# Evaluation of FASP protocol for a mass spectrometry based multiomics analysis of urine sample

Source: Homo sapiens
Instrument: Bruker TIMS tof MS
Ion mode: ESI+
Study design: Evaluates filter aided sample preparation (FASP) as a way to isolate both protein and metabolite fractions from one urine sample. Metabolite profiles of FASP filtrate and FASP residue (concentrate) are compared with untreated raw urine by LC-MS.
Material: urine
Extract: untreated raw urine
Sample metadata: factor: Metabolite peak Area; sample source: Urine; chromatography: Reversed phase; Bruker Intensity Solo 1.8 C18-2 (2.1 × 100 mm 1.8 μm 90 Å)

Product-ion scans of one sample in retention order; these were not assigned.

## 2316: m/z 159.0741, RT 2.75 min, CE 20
S, > 50 %: 43.054 70.065 86.096 | M, 15–50 %: 41.038 56.941 57.043 69.037 69.070 124.109 | W, ≤ 15 %: 45.905 55.614 59.900 61.316 74.489 80.260 82.229 88.035 93.722 132.833

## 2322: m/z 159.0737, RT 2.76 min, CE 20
S, > 50 %: 70.064 | M, 15–50 %: 57.032 86.095 | W, ≤ 15 %: 41.037 41.043 42.042 43.054 43.070 46.064 46.213 46.632 55.028 56.224 68.996 69.070 70.981 71.049 71.059 72.044 77.038 142.049 146.407

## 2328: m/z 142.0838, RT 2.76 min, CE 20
S, > 50 %: 70.064 | M, 15–50 %: 43.061 70.083 100.075 | W, ≤ 15 %: 41.787 53.755 54.671 63.081 69.380 70.178 70.558 72.354 81.436 83.905 90.383 95.391 97.366

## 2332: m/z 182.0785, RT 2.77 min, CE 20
S, > 50 %: 41.038 44.054 51.031 53.038 65.036 91.052 | M, 15–50 %: 42.037 43.017 44.047 | W, ≤ 15 %: 45.033 46.330 46.403 50.780 60.011 61.028 77.151 78.858 139.533 146.449

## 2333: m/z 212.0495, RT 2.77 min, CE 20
S, > 50 %: 44.047 55.017 70.064 | M, 15–50 %: 42.034 | W, ≤ 15 %: 52.673 55.247 60.401 63.599 65.287 67.113 77.491 96.496 120.938 132.381 133.064 140.858 142.055 147.318 152.484 156.161 158.612

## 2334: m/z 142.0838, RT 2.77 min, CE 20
S, > 50 %: 70.064 | M, 15–50 %: 43.029 43.042 43.053 43.062 54.033 67.056 71.049 72.079 96.083 126.087 | W, ≤ 15 %: 124.904 126.292 129.116

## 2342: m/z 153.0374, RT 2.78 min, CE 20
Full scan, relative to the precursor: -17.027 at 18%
S, > 50 %: 41.007 86.868 108.990 148.097

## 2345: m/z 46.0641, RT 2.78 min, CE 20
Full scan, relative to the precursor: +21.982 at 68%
S, > 50 %: 44.527

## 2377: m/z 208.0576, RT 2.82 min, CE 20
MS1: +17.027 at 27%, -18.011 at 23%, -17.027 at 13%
S, > 50 %: 42.032 76.022 115.051 118.063 119.015 191.092 | W, ≤ 15 %: 58.947 59.002 63.959 185.001

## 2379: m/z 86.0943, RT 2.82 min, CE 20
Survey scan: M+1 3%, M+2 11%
S, > 50 %: 44.017 | M, 15–50 %: 41.356 59.746 68.464 81.376 84.266

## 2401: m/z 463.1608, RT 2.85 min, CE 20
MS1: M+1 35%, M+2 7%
S, > 50 %: 211.141 342.145 | M, 15–50 %: 84.078 148.109 175.119 211.158 343.148 | W, ≤ 15 %: 53.047 130.083 132.012 141.017 145.087 146.094 152.068 160.109 171.085 177.134 178.119 182.080 211.194 212.145 219.144 252.123 253.091 255.114 299.119 344.143 356.057

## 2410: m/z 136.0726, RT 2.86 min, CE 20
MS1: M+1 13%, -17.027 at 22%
S, > 50 %: 91.053 107.051 119.058 | M, 15–50 %: 53.037 64.029 65.040 | W, ≤ 15 %: 72.055 82.883 133.033

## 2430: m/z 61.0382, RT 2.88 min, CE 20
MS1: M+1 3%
S, > 50 %: 43.626 56.518

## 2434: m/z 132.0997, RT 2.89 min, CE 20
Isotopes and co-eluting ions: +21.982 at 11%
S, > 50 %: 44.056 | M, 15–50 %: 63.009 67.932 90.949 95.903

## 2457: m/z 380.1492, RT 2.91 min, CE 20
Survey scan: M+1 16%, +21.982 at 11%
S, > 50 %: 123.043 156.061 165.055 171.085 182.079 | M, 15–50 %: 45.043 91.054 109.066 113.949 130.086 136.075 154.063 155.052 169.017 199.079 349.042 | W, ≤ 15 %: 57.068 63.890 83.943 97.025 119.049 119.080 165.071 172.090 186.840 188.131 245.022 358.353

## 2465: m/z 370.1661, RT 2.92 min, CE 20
S, > 50 %: 45.033 61.039 110.069 136.074 165.053 | M, 15–50 %: 43.058 44.047 46.036 51.021 71.086 73.030 98.970 119.048 120.044 121.062 123.045 137.076 138.065 147.039 156.073 163.073 164.006 166.059 182.078 189.086 225.095 271.100 346.926

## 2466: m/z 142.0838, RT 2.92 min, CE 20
S, > 50 %: 45.033 70.065 | M, 15–50 %: 40.968 54.035 69.056 142.085 | W, ≤ 15 %: 84.508 88.348 89.314 95.829 99.095 101.928 119.552 128.260

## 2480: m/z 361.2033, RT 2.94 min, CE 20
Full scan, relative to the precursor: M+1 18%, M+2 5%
S, > 50 %: 70.026 84.044 85.084 165.052 | M, 15–50 %: 53.038 59.012 96.043 100.083 119.047 129.103 136.074 138.054 155.032 167.030 167.041 170.034 182.075 198.122 208.106 209.091 226.115 246.957 324.079 361.202 | W, ≤ 15 %: 119.858 127.904 158.096 162.866

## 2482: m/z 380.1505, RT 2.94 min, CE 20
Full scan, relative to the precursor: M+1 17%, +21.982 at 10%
S, > 50 %: 171.084 182.077 | M, 15–50 %: 93.952 119.047 123.042 136.074 156.061 165.053 199.080 | W, ≤ 15 %: 44.048 61.038 69.031 83.064 91.048 128.951 145.045 147.041 147.954 156.079 157.064 164.070 172.081 182.106 187.982 194.061 217.068 246.971 300.077

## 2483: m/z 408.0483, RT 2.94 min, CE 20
S, > 50 %: 86.058 88.037 154.020 194.024 202.087 299.074 | M, 15–50 %: 164.983 190.033 233.091 251.059 276.933 283.960 354.229 | W, ≤ 15 %: 56.018 69.055 97.943 140.065 175.950 207.769 216.904 242.298 310.872 383.421

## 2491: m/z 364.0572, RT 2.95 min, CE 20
S, > 50 %: 110.066 116.961 132.043 155.042 162.067 168.978 182.078 221.055 235.043 | M, 15–50 %: 55.934 76.015 108.042 166.056 186.052 198.035 211.096 215.047 246.176 | W, ≤ 15 %: 43.956 67.013 79.945 81.936 115.008 138.988 141.894 153.918 199.189 310.246

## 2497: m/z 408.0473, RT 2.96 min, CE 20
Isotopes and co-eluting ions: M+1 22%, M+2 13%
S, > 50 %: 55.935 70.064 242.069 281.073 312.051 406.397 | M, 15–50 %: 123.042 153.040 186.019 251.081 | W, ≤ 15 %: 62.094 98.046 152.102 169.823 198.033 238.009 252.960 305.371 306.669 320.366 329.289

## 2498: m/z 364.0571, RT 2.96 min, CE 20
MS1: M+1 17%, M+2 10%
S, > 50 %: 49.945 91.057 112.020 114.927 140.033 186.971 193.056 199.977 355.199 | M, 15–50 %: 57.039 75.941 134.985 146.058 183.005 183.082 222.851 230.824 265.998 294.063 305.069 353.097

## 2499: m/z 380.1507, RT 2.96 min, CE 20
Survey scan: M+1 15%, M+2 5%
S, > 50 %: 136.073 171.084 182.078 | M, 15–50 %: 123.042 156.062 165.051 199.080 | W, ≤ 15 %: 57.001 74.033 93.040 105.998 113.032 117.056 119.049 139.036 147.044 156.800 157.061 162.993 164.894 183.082 203.041 212.024 229.127 236.064 278.104 279.011 318.099

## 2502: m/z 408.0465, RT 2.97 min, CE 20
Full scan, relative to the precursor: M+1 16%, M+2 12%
S, > 50 %: 44.021 94.039 114.054 137.998 237.968 242.196 271.025 | M, 15–50 %: 66.910 178.005 271.258 276.230 276.280 299.060 306.020 338.704 341.382 400.120

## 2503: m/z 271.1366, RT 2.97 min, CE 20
S, > 50 %: 44.049 70.064 121.038 166.097 | M, 15–50 %: 42.034 43.054 45.033 55.056 56.050 61.041 72.081 86.070 99.037 116.066 121.064 130.086 139.049 156.076 168.978 184.107 198.112 211.115 225.147 228.133 229.124 230.131 254.246 255.094

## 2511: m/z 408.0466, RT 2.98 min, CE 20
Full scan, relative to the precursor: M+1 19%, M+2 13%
S, > 50 %: 55.017 112.022 142.995 151.044 160.078 210.056 211.067 231.053 238.990 289.031 325.084 335.145 | M, 15–50 %: 123.039 157.058 173.054 | W, ≤ 15 %: 73.006 90.049 113.049 131.009 141.875 178.173 185.196 204.207 262.299 268.840 270.942 287.212 325.245

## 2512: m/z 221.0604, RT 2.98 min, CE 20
S, > 50 %: 70.064 71.048 71.059 | M, 15–50 %: 41.039 43.053 46.064 51.028 57.044 67.031 68.049 71.068 72.051 119.031 132.043 158.056 175.003 179.075 202.112 | W, ≤ 15 %: 190.733

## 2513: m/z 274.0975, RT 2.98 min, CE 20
S, > 50 %: 274.099 | M, 15–50 %: 43.017 43.058 70.064 74.023 113.078 126.053 130.978 141.064 159.081 170.116 183.074 190.935 208.063 214.077 228.091 255.134 | W, ≤ 15 %: 44.441 62.892 71.064 140.031 152.015 222.110

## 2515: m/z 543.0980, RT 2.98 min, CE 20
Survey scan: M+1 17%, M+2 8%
S, > 50 %: 102.050 120.041 130.047 154.048 191.035 200.053 221.060 249.021 257.947 315.077 346.115 422.083 437.318 468.068 543.098 | M, 15–50 %: 177.033 183.044 189.061 205.994 208.041 219.060 223.017 253.969 273.011 322.075 330.004 353.077 403.224

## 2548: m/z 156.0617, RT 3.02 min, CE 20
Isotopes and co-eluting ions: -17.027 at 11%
S, > 50 %: 43.022 43.028 58.051 84.054 123.104 | M, 15–50 %: 43.973 114.039

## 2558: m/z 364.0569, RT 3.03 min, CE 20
S, > 50 %: 182.077 243.040 | M, 15–50 %: 44.048 55.053 56.971 58.065 72.941 89.017 119.052 126.943 136.074 154.990 165.974 166.055 173.075 177.994 185.059 202.052 209.055 216.028 266.975 318.055 364.052 | W, ≤ 15 %: 100.031 217.064 247.210

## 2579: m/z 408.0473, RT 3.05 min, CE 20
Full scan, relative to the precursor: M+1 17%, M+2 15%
S, > 50 %: 47.989 125.027 127.037 136.074 171.089 180.062 184.946 188.034 209.068 | M, 15–50 %: 186.952 204.087 231.041 275.995 289.023 | W, ≤ 15 %: 91.973 98.977 111.950 113.138 149.953 172.864 222.849 317.968 330.985 342.801 347.830 351.380

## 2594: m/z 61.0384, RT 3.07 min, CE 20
S, > 50 %: 47.328 56.249

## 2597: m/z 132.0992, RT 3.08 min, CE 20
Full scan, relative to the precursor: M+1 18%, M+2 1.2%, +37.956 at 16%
S, > 50 %: 50.014 56.048 | M, 15–50 %: 73.978 82.118 92.101 119.034

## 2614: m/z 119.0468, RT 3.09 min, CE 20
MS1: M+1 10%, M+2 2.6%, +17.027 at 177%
S, > 50 %: 65.038 | M, 15–50 %: 43.018 54.010 | W, ≤ 15 %: 53.038 61.896 64.970 68.007 103.141

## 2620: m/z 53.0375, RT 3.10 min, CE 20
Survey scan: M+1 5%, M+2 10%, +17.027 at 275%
S, > 50 %: 43.959

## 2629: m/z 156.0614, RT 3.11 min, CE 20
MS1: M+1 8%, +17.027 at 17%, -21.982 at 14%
S, > 50 %: 43.029 55.033 68.040 71.048 139.038 | W, ≤ 15 %: 46.028 60.940 63.920 104.972 108.021 108.888 123.145

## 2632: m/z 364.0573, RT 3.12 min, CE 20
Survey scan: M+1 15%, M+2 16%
S, > 50 %: 46.995 119.047 123.043 165.055 182.082 201.046 262.995 304.156 | M, 15–50 %: 55.939 71.928 72.936 86.095 112.024 125.033 130.972 136.074 144.937 168.009 208.989 218.109 226.047 243.040 276.993 286.097 289.047 | W, ≤ 15 %: 78.952 107.946 111.038

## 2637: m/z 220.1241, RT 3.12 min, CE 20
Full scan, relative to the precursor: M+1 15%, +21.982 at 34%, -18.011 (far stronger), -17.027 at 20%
S, > 50 %: 71.058 119.033 | M, 15–50 %: 43.059 53.037 55.935 56.940 70.067 71.066 119.058 135.029 137.021 146.970 148.056 156.993 161.084 178.999 186.072 202.115 | W, ≤ 15 %: 43.068 51.032 132.970 166.085 183.866 194.887 195.181

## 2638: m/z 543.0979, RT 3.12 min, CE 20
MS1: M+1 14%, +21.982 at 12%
S, > 50 %: 203.029 315.079 344.056 372.096 543.100 | M, 15–50 %: 55.018 97.012 136.038 168.967 169.943 210.031 218.009 221.032 223.018 229.051 358.005 374.998 422.061 468.114 469.073 498.090 527.080 | W, ≤ 15 %: 100.956 106.903 118.924 125.882 179.813 387.086

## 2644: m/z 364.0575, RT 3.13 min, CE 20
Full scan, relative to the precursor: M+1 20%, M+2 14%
S, > 50 %: 55.053 68.049 131.014 136.075 142.047 170.024 182.078 185.072 204.049 243.041 246.063 246.927 270.143 275.160 | M, 15–50 %: 82.945 123.041 159.026 169.038 172.092 177.031 221.062 263.732 302.817 308.124 321.160 354.895

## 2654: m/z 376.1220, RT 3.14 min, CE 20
S, > 50 %: 110.033 134.026 | M, 15–50 %: 44.049 71.091 124.046 133.087 138.078 147.042 201.992 240.043 250.071 262.989 270.079 | W, ≤ 15 %: 59.014 88.020 208.179 242.208 242.262 255.843 268.995 330.328 362.378 372.998

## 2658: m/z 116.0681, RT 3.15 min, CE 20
S, > 50 %: 43.983 44.991 51.022 58.994 | M, 15–50 %: 68.891 76.023 79.030 105.010

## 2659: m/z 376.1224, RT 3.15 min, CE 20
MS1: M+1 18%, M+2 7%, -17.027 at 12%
S, > 50 %: 134.024 203.038 | M, 15–50 %: 60.043 110.033 126.051 152.046 164.114 172.029 197.001 201.141 214.050 227.020 243.052 | W, ≤ 15 %: 67.893 127.052 173.099 187.025 211.080 214.941 257.197 273.996 282.176 292.749 311.227 349.891

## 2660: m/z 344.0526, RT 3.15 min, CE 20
S, > 50 %: 45.032 169.060 | M, 15–50 %: 41.038 56.049 86.093 111.000 122.087 152.033 168.060 168.105 170.040 171.023 195.999 197.002 206.081 235.085 344.053 | W, ≤ 15 %: 122.058 149.113 151.784 171.061 281.068

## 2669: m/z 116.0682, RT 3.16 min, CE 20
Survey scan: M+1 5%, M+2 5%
S, > 50 %: 46.994 56.036 90.044 | M, 15–50 %: 44.050 47.924 85.015

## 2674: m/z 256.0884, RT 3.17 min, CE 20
S, > 50 %: 150.065 164.079 196.068 210.083 256.090 | M, 15–50 %: 43.054 44.013 44.048 45.033 57.034 57.053 69.033 70.063 96.042 132.080 145.070 155.039 167.018 | W, ≤ 15 %: 61.010 72.043 89.059 139.085 150.085 166.047 169.130 194.113 211.085 232.431

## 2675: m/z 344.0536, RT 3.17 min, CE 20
S, > 50 %: 58.036 70.066 152.031 168.100 170.042 344.055 | M, 15–50 %: 43.053 45.034 91.051 133.050 134.076 136.074 140.069 147.051 147.072 151.073 153.035 159.024 165.052 168.064 169.059 171.072 212.143 215.017 219.081 255.140 256.032 326.117

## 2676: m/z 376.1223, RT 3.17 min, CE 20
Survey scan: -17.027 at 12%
S, > 50 %: 61.010 127.061 134.026 152.044 157.008 182.077 191.036 202.995 260.071 | M, 15–50 %: 68.050 70.956 88.019 110.033 111.015 111.960 137.080 144.051 155.971 165.070 195.975 212.968 213.081 214.052 217.115 240.044 293.108 | W, ≤ 15 %: 67.880 210.085

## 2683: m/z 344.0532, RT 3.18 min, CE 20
S, > 50 %: 53.038 57.070 124.049 125.042 126.055 151.075 167.083 169.057 197.960 222.097 231.056 | M, 15–50 %: 44.019 91.052 112.038 117.013 145.965 147.805 150.085 154.033 169.034 169.849 170.038 170.054 197.003 286.277 326.119 344.051
